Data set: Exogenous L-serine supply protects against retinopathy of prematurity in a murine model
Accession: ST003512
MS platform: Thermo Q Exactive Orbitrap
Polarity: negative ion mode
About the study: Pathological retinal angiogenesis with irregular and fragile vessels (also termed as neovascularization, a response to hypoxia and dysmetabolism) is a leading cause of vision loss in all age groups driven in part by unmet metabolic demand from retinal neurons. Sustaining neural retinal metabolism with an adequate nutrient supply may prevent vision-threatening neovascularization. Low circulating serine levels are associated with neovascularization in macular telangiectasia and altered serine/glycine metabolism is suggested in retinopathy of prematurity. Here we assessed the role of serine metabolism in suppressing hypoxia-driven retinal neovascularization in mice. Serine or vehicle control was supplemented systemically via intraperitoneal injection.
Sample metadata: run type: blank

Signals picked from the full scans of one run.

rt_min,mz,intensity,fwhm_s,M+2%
2.47,183.0660,1.3e5,183,-
2.47,106.0197,1.3e5,8,-
2.47,210.0770,1.2e5,72,-
2.47,200.0926,1.2e5,187,-
2.47,196.0613,1.2e5,46,-
2.47,146.0344,1.2e5,187,-
2.47,188.0562,1.1e5,187,-
2.47,135.0548,1.1e5,184,-
2.47,204.0875,1.0e5,185,-
2.47,174.0657,9.7e4,183,-
2.47,142.0395,9.1e4,17,-
2.47,119.0236,8.7e4,185,-
2.47,148.0612,8.6e4,184,-
2.47,115.0287,8.4e4,13,-
2.47,169.0504,8.2e4,74,-
2.47,243.0986,8.0e4,178,-
2.47,239.1037,7.8e4,17,-
2.47,255.0986,7.1e4,22,-
2.47,147.0296,6.8e4,185,-
2.47,158.0344,6.6e4,17,-
2.47,230.1033,6.5e4,185,-
2.47,119.0348,6.1e4,53,-
2.47,223.0723,6.0e4,64,-
2.47,182.0457,5.9e4,173,-
2.47,69.0081,5.8e4,32,-
2.47,241.0829,5.8e4,69,-
2.47,199.0610,5.7e4,35,-
2.47,159.0296,5.4e4,185,-
2.47,185.0453,5.2e4,7,-
2.47,217.0828,5.2e4,136,-
2.47,224.0927,5.0e4,46,-
2.47,158.0537,4.9e4,49,-
2.47,226.0721,4.8e4,17,-
2.47,232.0826,4.7e4,21,-
2.47,195.0661,4.7e4,5,-
2.47,178.0606,4.6e4,187,-
2.47,251.1037,4.5e4,30,-
2.47,172.0501,4.4e4,31,-
2.47,181.0505,4.3e4,8,-
2.47,213.0768,4.3e4,12,-
2.47,147.0548,4.2e4,154,-
2.47,197.0565,4.0e4,92,-
2.47,240.0876,3.9e4,29,-
2.47,269.1144,3.9e4,14,-
2.47,131.0600,3.8e4,16,-
2.47,107.0145,3.7e4,21,-
2.47,180.0763,3.7e4,164,-
2.56,68.0129,1.9e5,39,-
2.56,125.0341,9.8e4,25,-
2.56,97.0394,9.2e4,185,-
2.56,84.0190,6.7e4,138,-
2.56,164.0449,6.1e4,187,-
2.56,179.0559,5.5e4,85,-
2.56,191.0559,5.1e4,152,-
2.69,106.0598,9.7e4,20,-
2.71,157.0504,6.0e5,187,-
2.71,90.0084,4.0e5,178,-
2.71,117.0192,1.1e5,85,-
2.71,122.0538,4.0e4,32,-
2.78,265.1467,2.7e5,10,-
2.78,314.0288,7.1e4,10,-
2.83,277.1831,4.7e4,10,-
2.85,305.1745,1.3e5,10,-
2.87,227.2002,1.2e5,15,-
2.87,215.9691,3.8e4,9,-
2.90,374.2435,6.6e5,11,-
2.90,277.1433,4.0e4,11,-
2.93,106.0598,1.2e5,10,-
2.93,160.0244,1.1e5,12,-
2.93,213.1846,5.0e4,11,-
2.93,269.2110,3.8e4,12,-
2.96,199.1688,4.0e5,10,-
2.96,223.0269,1.4e5,10,-
2.96,239.0582,1.4e5,10,-
2.96,119.9932,1.4e5,11,-
2.96,385.1774,4.6e4,11,-
2.98,220.1453,1.0e5,10,-
2.98,309.1693,4.8e4,12,-
2.98,236.0950,3.9e4,7,-
3.01,293.1747,2.6e6,9,1
3.01,236.1040,5.8e5,9,-
3.01,221.1532,3.8e5,9,-
3.01,185.1531,1.3e5,9,-
3.01,269.9663,1.2e5,10,-
3.01,271.9617,5.4e4,10,-
3.03,165.9775,2.0e6,8,6
3.03,245.9346,1.6e6,8,12
3.03,182.0079,1.1e5,10,-
3.03,195.9674,6.4e4,189,-
3.03,225.1231,5.3e4,8,-
3.03,467.1395,3.9e4,9,-
3.07,171.1375,7.5e5,8,-
3.09,106.0396,1.6e7,337,-
3.09,83.0237,1.8e6,66,-
3.09,92.0241,8.3e5,185,-
3.09,148.0501,5.6e5,187,-
3.09,105.0444,5.3e5,188,-
3.09,171.0661,5.2e5,188,-
3.09,123.0549,3.6e5,189,-
3.09,162.0657,2.6e5,188,-
3.09,189.0766,2.3e5,187,-
3.09,236.0770,1.9e5,8,14
3.09,188.1099,1.7e5,8,-
3.09,134.0708,1.2e5,187,-
3.09,117.0192,1.1e5,22,-
3.09,146.0537,6.7e4,187,-
3.09,201.0878,6.3e4,177,-
3.09,94.0398,6.0e4,17,-
3.09,104.0240,5.5e4,12,-
3.12,165.0393,1.3e6,7,5
3.12,166.0389,9.8e4,7,-
3.14,126.0157,4.3e5,8,-
3.14,149.0080,2.5e5,7,-
3.16,157.1219,1.3e6,7,-
3.18,106.0201,1.1e5,25,-
3.20,239.9815,1.9e5,9,14
3.23,229.9348,2.4e5,9,-
3.23,231.9303,1.0e5,9,-
3.23,318.8674,4.1e4,10,-
3.27,150.0003,7.6e4,8,-
3.29,231.9222,1.1e5,8,-
3.31,143.1062,2.3e5,7,-
3.33,201.1118,4.0e4,8,-
3.36,112.9841,4.4e6,5,-
3.36,114.9348,7.4e5,204,-
3.36,68.9944,4.3e5,5,-
3.36,213.9623,3.6e5,9,8
3.36,116.9330,3.1e5,45,-
3.36,203.8675,5.2e4,31,-
3.36,205.8657,4.2e4,31,-
3.38,85.0282,4.8e5,7,-
3.38,242.1748,1.3e5,5,-
3.38,171.1011,1.1e5,8,-
3.38,129.0906,7.6e4,8,-
3.38,196.8653,5.6e4,17,-
3.38,135.0297,5.1e4,7,-
3.38,167.0185,3.7e4,4,-
3.40,293.1745,9.2e4,5,-
3.40,245.9345,7.4e4,5,-
3.40,194.8671,6.7e4,20,-
3.40,207.0106,5.3e4,9,-
3.53,154.9458,4.3e5,82,-
3.53,173.9559,6.6e4,81,-
3.53,135.0297,4.7e4,13,-
3.57,172.9564,7.5e5,117,-
3.57,232.9232,1.3e5,40,-
3.57,174.9532,3.9e4,72,-
3.60,165.9774,1.3e7,11,8
3.60,134.0055,3.6e5,13,5
3.60,166.9770,1.3e5,11,-
3.60,124.0059,6.0e4,11,-
3.60,181.9724,5.3e4,11,-
3.62,199.9500,4.2e5,9,12
3.62,119.9932,2.2e5,11,-
3.62,292.8902,4.7e4,77,-
3.64,165.9396,6.2e4,12,-
3.75,115.0750,4.4e4,41,-
3.80,106.0597,7.5e4,16,-
3.90,106.0592,7.9e4,8,-
4.02,91.0207,6.3e5,18,-
4.02,74.9895,4.7e4,16,-
4.09,106.0196,9.6e4,7,-
4.29,106.0195,7.4e4,12,-
4.40,135.0296,4.6e4,12,-
4.48,76.9687,6.5e5,885,-
4.51,83.0237,1.3e6,185,-
4.51,106.0200,9.7e4,26,-
4.51,135.0297,5.1e4,11,-
4.55,133.9902,5.0e4,118,-
4.55,101.0594,4.8e4,34,-
4.66,82.0285,1.7e5,107,-
4.66,121.0280,4.0e4,26,-
4.66,79.0289,3.8e4,63,-
4.72,117.0192,5.8e4,32,-
4.75,82.9528,2.7e5,9,-
4.75,106.0595,9.1e4,22,-
4.77,84.9499,6.6e4,12,-
4.86,135.0297,4.8e4,16,-
4.99,149.0453,1.4e5,134,-
4.99,120.0189,6.0e4,57,-
4.99,135.0297,4.5e4,16,-
5.07,106.0195,9.6e4,22,-
5.10,110.9743,1.7e5,13,-
5.16,126.9035,6.3e4,37,-
5.25,82.0285,1.4e5,76,-
5.25,106.0592,8.3e4,19,-
5.28,111.0186,6.8e4,6,-
5.28,72.9918,4.8e4,11,-
5.37,106.0597,7.6e4,12,-
5.37,221.8731,4.5e4,7,-
5.41,248.8923,8.0e5,9,-
5.41,250.8904,3.3e5,11,-
5.41,106.0202,6.6e4,24,-
5.44,186.9042,1.3e5,13,-
5.44,188.9024,5.4e4,13,-
5.46,150.9194,5.9e4,15,-
5.48,146.9644,4.1e5,15,-
5.50,209.9476,1.1e5,13,13
5.50,225.9252,5.5e4,12,-
5.52,119.9932,6.9e5,11,7
